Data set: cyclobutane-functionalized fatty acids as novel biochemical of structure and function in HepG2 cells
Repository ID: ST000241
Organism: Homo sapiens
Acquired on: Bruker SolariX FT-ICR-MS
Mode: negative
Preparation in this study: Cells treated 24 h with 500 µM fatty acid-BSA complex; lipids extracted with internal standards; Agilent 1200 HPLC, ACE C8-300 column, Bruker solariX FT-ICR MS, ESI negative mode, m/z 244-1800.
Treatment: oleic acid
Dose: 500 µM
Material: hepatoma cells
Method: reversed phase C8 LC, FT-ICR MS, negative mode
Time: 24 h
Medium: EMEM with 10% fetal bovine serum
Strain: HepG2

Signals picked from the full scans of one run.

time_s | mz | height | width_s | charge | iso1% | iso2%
1336 | 833.594 | 1.1e5 | 5 | - | - | -
1336 | 649.228 | 7.2e4 | 7 | - | - | -
1339 | 830.538 | 9.9e4 | 17 | - | - | -
1341 | 804.588 | 1.3e5 | 13 | - | - | -
1342 | 402.298 | 5.9e4 | 5 | - | - | -
1345 | 268.538 | 1.0e5 | 51 | - | - | -
1347 | 1590.088 | 1.1e5 | 13 | - | - | -
1348 | 831.554 | 1.1e5 | 7 | - | - | -
1353 | 804.526 | 1.3e5 | 46 | - | - | -
1354 | 830.539 | 1.1e5 | 9 | - | - | -
1356 | 833.593 | 8.3e4 | 10 | - | - | -
1362 | 671.068 | 8.9e4 | 11 | - | - | -
1372 | 671.068 | 1.2e5 | 39 | - | - | -
1378 | 827.084 | 1.3e5 | 29 | - | - | -
1393 | 805.468 | 1.1e5 | 11 | - | - | -
1394 | 881.496 | 9.4e4 | 12 | - | - | -
1397 | 805.580 | 7.9e4 | 7 | - | - | -
1401 | 745.534 | 1.3e5 | 34 | - | - | -
1401 | 276.876 | 1.1e5 | 79 | - | - | -
1401 | 268.538 | 7.0e4 | 11 | - | - | -
1412 | 827.084 | 1.0e5 | 27 | - | - | -
1413 | 277.210 | 6.2e4 | 11 | - | - | -
1418 | 805.540 | 1.1e5 | 8 | - | - | -
1419 | 671.069 | 1.3e5 | 10 | - | - | -
1426 | 1768.968 | 1.0e5 | 5 | - | - | -
1427 | 951.493 | 8.5e4 | 7 | - | - | -
1428 | 441.779 | 9.5e4 | 9 | - | - | -
1430 | 833.519 | 8.2e4 | 7 | - | - | -
1436 | 268.537 | 6.9e4 | 6 | - | - | -
1437 | 859.669 | 1.2e5 | 33 | - | - | -
1437 | 805.540 | 9.2e4 | 16 | - | - | -
1439 | 747.549 | 8.6e4 | 6 | - | - | -
1444 | 297.277 | 8.1e4 | 7 | - | - | -
1448 | 984.564 | 1.2e5 | 8 | - | - | -
1449 | 747.549 | 1.2e5 | 4 | - | - | -
1452 | 649.502 | 9.7e4 | 7 | - | - | -
1455 | 859.669 | 8.7e4 | 8 | - | - | -
1455 | 297.278 | 7.9e4 | 11 | - | - | -
1457 | 286.858 | 8.2e4 | 7 | - | - | -
1459 | 257.855 | 1.3e5 | 10 | - | - | -
1460 | 804.537 | 1.3e5 | 37 | - | - | -
1460 | 286.524 | 1.2e5 | 14 | - | - | -
1463 | 580.485 | 1.0e5 | 12 | - | - | -
1465 | 799.531 | 1.0e5 | 5 | - | - | -
1466 | 775.514 | 1.2e5 | 6 | - | - | -
1467 | 1671.064 | 1.2e5 | 8 | - | - | -
1467 | 826.540 | 8.7e4 | 4 | - | - | -
1468 | 859.669 | 9.5e4 | 6 | - | - | -
1469 | 177.121 | 9.2e4 | 11 | - | - | -
1469 | 442.769 | 1.1e5 | 11 | 2 | 73 | -
1470 | 954.513 | 1.3e5 | 11 | - | - | -
1470 | 981.102 | 9.4e4 | 20 | - | - | -
1474 | 851.543 | 1.1e5 | 21 | - | - | -
1475 | 686.463 | 1.3e5 | 22 | - | - | -
1475 | 929.512 | 1.1e5 | 6 | - | - | -
1475 | 860.671 | 8.1e4 | 11 | - | - | -
1477 | 804.577 | 1.1e5 | 13 | - | - | -
1478 | 924.601 | 1.0e5 | 6 | - | - | -
1478 | 802.544 | 8.1e4 | 12 | - | - | -
1478 | 857.653 | 9.1e4 | 10 | - | - | -
1479 | 254.179 | 8.4e4 | 12 | - | - | -
1488 | 908.609 | 9.5e4 | 5 | - | - | -
1489 | 859.669 | 9.8e4 | 28 | - | - | -
1490 | 818.573 | 1.0e5 | 7 | - | - | -
1490 | 659.453 | 7.9e4 | 9 | - | - | -
1491 | 853.558 | 9.0e4 | 6 | - | - | -
1492 | 254.179 | 9.5e4 | 9 | - | - | -
1494 | 849.528 | 1.0e5 | 13 | - | - | -
1495 | 750.491 | 1.2e5 | 10 | - | - | -
1496 | 394.271 | 8.5e4 | 7 | - | - | -
1497 | 801.545 | 1.2e5 | 4 | - | - | -
1498 | 850.539 | 1.2e5 | 10 | - | - | -
1499 | 856.489 | 1.2e5 | 16 | - | - | -
1500 | 804.537 | 1.1e5 | 5 | - | - | -
1500 | 952.209 | 9.5e4 | 5 | - | - | -
1503 | 584.507 | 1.2e5 | 16 | - | - | -
1504 | 981.100 | 9.0e4 | 5 | - | - | -
1504 | 177.524 | 9.0e4 | 8 | - | - | -
1504 | 650.486 | 9.0e4 | 11 | - | - | -
1505 | 1648.076 | 1.1e5 | 6 | - | - | -
1506 | 194.176 | 9.7e4 | 10 | - | - | -
1506 | 276.876 | 6.5e4 | 20 | - | - | -
1511 | 804.537 | 1.2e5 | 4 | - | - | -
1511 | 838.530 | 1.0e5 | 9 | - | - | -
1512 | 608.516 | 8.8e4 | 10 | - | - | -
1512 | 738.455 | 1.2e5 | 8 | - | - | -
1514 | 253.849 | 6.2e4 | 5 | - | - | -
1517 | 253.514 | 1.3e5 | 23 | - | - | -
1517 | 612.482 | 1.2e5 | 16 | - | - | -
1517 | 739.523 | 9.3e4 | 9 | - | - | -
1518 | 369.263 | 1.1e5 | 12 | 2 | 47 | -
1520 | 510.058 | 1.1e5 | 10 | 3 | 116 | -
1521 | 765.453 | 1.2e5 | 4 | - | - | -
1521 | 254.853 | 1.3e5 | 5 | - | - | -
1521 | 765.574 | 1.0e5 | 7 | - | - | -
1521 | 153.113 | 6.8e4 | 11 | - | - | -
1522 | 1529.917 | 1.3e5 | 4 | - | - | -
1522 | 765.463 | 1.3e5 | 11 | - | - | -
1522 | 787.495 | 1.3e5 | 10 | - | - | -
1522 | 934.621 | 1.1e5 | 8 | - | - | -
1526 | 981.102 | 8.3e4 | 7 | - | - | -
1528 | 862.538 | 1.0e5 | 10 | - | - | -
1529 | 268.203 | 6.1e4 | 11 | - | - | -
1530 | 715.469 | 9.4e4 | 7 | - | - | -
1531 | 957.540 | 9.7e4 | 5 | - | - | -
1531 | 789.521 | 7.7e4 | 8 | - | - | -
1531 | 278.860 | 7.6e4 | 9 | - | - | -
1532 | 806.558 | 1.3e5 | 28 | - | - | -
1532 | 1403.949 | 1.3e5 | 5 | - | - | -
1532 | 357.250 | 6.8e4 | 5 | - | - | -
1533 | 1578.993 | 1.3e5 | 9 | - | - | -
1533 | 664.511 | 1.2e5 | 20 | - | - | -
1535 | 357.262 | 1.3e5 | 14 | - | - | -
1535 | 1475.028 | 1.2e5 | 9 | - | - | -
1536 | 832.590 | 1.1e5 | 9 | - | - | -
1537 | 1069.655 | 1.3e5 | 5 | - | - | -
1537 | 748.498 | 9.9e4 | 14 | - | - | -
1538 | 782.477 | 1.2e5 | 16 | - | - | -
1538 | 809.495 | 1.1e5 | 15 | - | - | -
1538 | 885.527 | 8.3e4 | 7 | - | - | -
1539 | 1500.030 | 1.2e5 | 5 | - | - | -
1539 | 1026.224 | 9.3e4 | 4 | - | - | -
1539 | 271.194 | 6.9e4 | 8 | - | - | -
1540 | 370.257 | 1.2e5 | 15 | 2 | 55 | -
1540 | 148.112 | 1.2e5 | 13 | - | - | -
1542 | 1027.220 | 1.1e5 | 7 | - | - | -
1544 | 1556.009 | 1.3e5 | 9 | - | - | -
1544 | 766.479 | 8.9e4 | 11 | - | - | -
1546 | 779.525 | 1.1e5 | 8 | - | - | -
1546 | 268.203 | 6.9e4 | 8 | - | - | -
1548 | 818.571 | 1.1e5 | 6 | - | - | -
1549 | 981.102 | 9.8e4 | 9 | - | - | -
1549 | 775.516 | 9.7e4 | 15 | - | - | -
1552 | 1140.689 | 1.2e5 | 8 | - | - | -
1552 | 859.670 | 1.1e5 | 16 | - | - | -
1552 | 846.658 | 9.1e4 | 5 | - | - | -
1553 | 865.559 | 1.3e5 | 21 | - | - | -
1553 | 801.529 | 1.2e5 | 10 | - | - | -
1553 | 1039.650 | 1.2e5 | 6 | - | - | -
1553 | 1580.016 | 1.1e5 | 8 | - | - | -
1554 | 383.780 | 6.1e4 | 7 | - | - | -
1555 | 864.553 | 1.0e5 | 8 | - | - | -
1556 | 830.550 | 9.0e4 | 7 | - | - | -
1557 | 700.486 | 1.3e5 | 23 | - | - | -
1558 | 682.513 | 1.2e5 | 8 | - | - | -
1558 | 752.507 | 7.9e4 | 4 | - | - | -
1559 | 332.775 | 1.3e5 | 16 | - | - | -
1559 | 655.495 | 1.1e5 | 15 | - | - | -
1559 | 332.765 | 6.8e4 | 8 | - | - | -
1560 | 1425.050 | 8.7e4 | 5 | - | - | -
1561 | 674.472 | 1.1e5 | 17 | - | - | -
1563 | 766.462 | 1.1e5 | 4 | - | - | -
1563 | 213.181 | 1.0e5 | 13 | - | - | -
1564 | 1581.014 | 1.3e5 | 11 | - | - | -
1565 | 1287.023 | 1.2e5 | 4 | - | - | -
1566 | 989.670 | 1.3e5 | 8 | - | - | -
1568 | 857.589 | 1.3e5 | 21 | - | - | -
1569 | 980.662 | 1.3e5 | 4 | - | - | -
1569 | 819.554 | 1.0e5 | 11 | - | - | -
1569 | 766.598 | 8.9e4 | 11 | - | - | -
1570 | 981.101 | 1.1e5 | 7 | - | - | -
1571 | 1580.012 | 1.2e5 | 15 | - | - | -
1571 | 766.437 | 7.6e4 | 6 | - | - | -
1573 | 845.655 | 1.3e5 | 12 | - | - | -
1573 | 1101.237 | 1.0e5 | 10 | - | - | -
1573 | 766.443 | 1.0e5 | 16 | - | - | -
1573 | 767.475 | 9.3e4 | 13 | - | - | -
1574 | 1018.674 | 1.3e5 | 13 | 1 | 94 | -
1574 | 511.402 | 9.1e4 | 19 | 3 | 108 | -
1576 | 264.196 | 8.3e4 | 14 | - | - | -
1577 | 828.545 | 1.2e5 | 47 | - | - | -
1577 | 1538.030 | 1.2e5 | 7 | - | - | -
1578 | 780.536 | 1.2e5 | 10 | - | - | -
1578 | 153.517 | 6.1e4 | 5 | - | - | -
1580 | 774.526 | 1.1e5 | 14 | - | - | -
1580 | 747.576 | 1.0e5 | 20 | - | - | -
1580 | 724.513 | 7.6e4 | 7 | - | - | -
1580 | 781.540 | 6.8e4 | 5 | - | - | -
1582 | 699.482 | 9.0e4 | 8 | - | - | -
1583 | 854.558 | 1.2e5 | 6 | - | - | -
1584 | 503.400 | 7.0e4 | 6 | - | - | -
1587 | 262.859 | 1.2e5 | 13 | - | - | -
1587 | 1551.058 | 1.0e5 | 8 | - | - | -
1587 | 748.570 | 1.0e5 | 5 | - | - | -
1588 | 1448.052 | 1.0e5 | 4 | - | - | -
1589 | 639.565 | 1.2e5 | 14 | - | - | -
1589 | 738.493 | 1.0e5 | 10 | - | - | -
1589 | 344.258 | 9.3e4 | 10 | - | - | -
1589 | 840.556 | 9.0e4 | 10 | - | - | -
1589 | 262.859 | 7.7e4 | 12 | - | - | -
1590 | 716.464 | 1.3e5 | 12 | - | - | -
1590 | 665.580 | 1.3e5 | 13 | - | - | -
1590 | 986.687 | 1.2e5 | 8 | - | - | -
1591 | 1559.033 | 1.3e5 | 22 | - | - | -
1592 | 960.672 | 9.9e4 | 4 | - | - | -
1592 | 143.312 | 6.9e4 | 9 | - | - | -
1593 | 743.607 | 1.2e5 | 14 | - | - | -
1593 | 358.258 | 9.3e4 | 13 | - | - | -
1594 | 743.075 | 1.2e5 | 10 | - | - | -
1595 | 185.894 | 7.1e4 | 10 | - | - | -
